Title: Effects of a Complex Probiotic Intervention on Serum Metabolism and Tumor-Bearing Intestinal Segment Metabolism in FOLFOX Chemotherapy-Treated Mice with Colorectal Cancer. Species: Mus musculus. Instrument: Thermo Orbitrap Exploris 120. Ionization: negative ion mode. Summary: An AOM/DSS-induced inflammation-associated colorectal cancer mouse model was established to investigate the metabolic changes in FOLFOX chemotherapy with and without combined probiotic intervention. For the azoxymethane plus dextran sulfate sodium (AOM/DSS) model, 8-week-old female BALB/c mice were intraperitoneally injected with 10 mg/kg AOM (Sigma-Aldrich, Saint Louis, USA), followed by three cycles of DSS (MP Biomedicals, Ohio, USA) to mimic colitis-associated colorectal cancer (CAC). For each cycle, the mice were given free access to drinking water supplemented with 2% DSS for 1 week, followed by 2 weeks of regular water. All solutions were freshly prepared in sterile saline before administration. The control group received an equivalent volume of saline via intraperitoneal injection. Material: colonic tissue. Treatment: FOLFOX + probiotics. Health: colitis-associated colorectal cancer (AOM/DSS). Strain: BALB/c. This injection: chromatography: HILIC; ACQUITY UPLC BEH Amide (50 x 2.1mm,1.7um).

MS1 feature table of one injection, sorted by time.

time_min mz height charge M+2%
0.48 222.951 8.7e4 - -
0.49 215.164 4.8e5 - -
0.49 207.952 3.7e5 - -
0.49 119.946 3.2e5 - -
0.49 424.061 3.1e5 - -
0.49 243.898 2.7e5 - -
0.49 417.871 2.5e5 - -
0.49 101.060 2.4e5 - -
0.49 530.323 2.4e5 1 -
0.49 449.818 1.6e5 - -
0.49 225.926 1.6e5 - -
0.49 262.954 1.6e5 - -
0.49 561.254 1.5e5 - -
0.49 534.796 1.4e5 - -
0.49 223.926 1.2e5 - -
0.49 332.894 1.2e5 - -
0.49 558.279 1.1e5 - -
0.49 232.924 1.1e5 - -
0.49 265.928 1.1e5 - -
0.49 135.945 1.1e5 - -
0.49 577.228 1.1e5 - -
0.49 316.920 9.9e4 - -
0.49 206.974 9.8e4 - -
0.49 185.021 9.0e4 - -
0.49 156.998 8.9e4 - -
0.49 192.957 8.7e4 - -
0.49 498.260 8.5e4 - -
0.49 96.977 7.1e4 - -
0.50 97.040 3.9e5 - -
0.50 236.991 2.4e5 - -
0.50 448.245 2.1e5 - -
0.50 502.292 1.9e5 - -
0.50 196.993 1.4e5 - -
0.50 223.019 1.4e5 - -
0.50 219.976 1.4e5 - -
0.50 442.243 1.3e5 - -
0.50 244.896 1.2e5 - -
0.50 246.980 9.7e4 - -
0.51 333.206 6.2e5 - -
0.51 762.537 1.4e5 - -
0.51 122.024 8.0e4 - -
0.51 72.993 7.6e4 - -
0.52 194.996 2.6e5 - -
0.52 688.269 1.5e5 - -
0.54 239.016 6.8e5 - -
0.54 214.995 6.6e5 - -
0.54 254.990 5.2e5 - -
0.54 271.006 5.0e5 - -
0.54 438.951 4.9e5 - -
0.54 226.959 4.9e5 - -
0.54 251.999 4.8e5 - -
0.54 955.517 4.7e5 - -
0.54 664.271 4.6e5 - -
0.54 713.940 4.6e5 - -
0.54 498.973 4.3e5 - -
0.54 422.978 3.5e5 - -
0.54 181.011 3.4e5 - -
0.54 482.999 3.4e5 - -
0.54 729.913 3.4e5 - -
0.54 198.933 3.1e5 - -
0.54 262.983 2.6e5 - -
0.54 973.526 2.6e5 - -
0.54 168.954 2.4e5 - -
0.54 268.929 2.3e5 - -
0.54 157.011 2.3e5 - -
0.54 196.985 2.0e5 - -
0.54 209.045 1.6e5 - -
0.54 454.925 1.5e5 - -
0.54 366.967 1.5e5 - -
0.54 123.975 1.4e5 - -
0.54 275.007 1.4e5 - -
0.54 289.954 1.4e5 - -
0.54 133.991 1.2e5 - -
0.54 171.027 1.1e5 - -
0.54 899.541 9.4e4 - -
0.54 176.997 9.4e4 - -
0.55 485.973 7.1e5 - -
0.55 207.050 5.5e5 - -
0.55 517.921 4.5e5 - -
0.55 159.965 4.4e5 - -
0.55 281.024 2.5e5 - -
0.55 197.007 2.4e5 - -
0.55 697.965 2.3e5 - -
0.55 311.936 1.6e5 - -
0.55 296.998 1.5e5 - -
0.55 153.005 1.5e5 - -
0.55 278.957 1.3e5 - -
0.55 112.003 1.3e5 - -
0.55 353.008 1.2e5 - -
0.55 175.024 1.2e5 - -
0.55 350.993 9.9e4 - -
0.56 774.572 6.4e5 - -
0.56 217.970 6.4e5 - -
0.56 777.545 5.3e5 - -
0.56 156.066 4.6e5 - -
0.56 273.980 4.4e5 - -
0.56 586.924 4.1e5 - -
0.56 296.007 3.5e5 - -
0.56 187.133 3.2e5 - -
0.56 602.898 3.0e5 - -
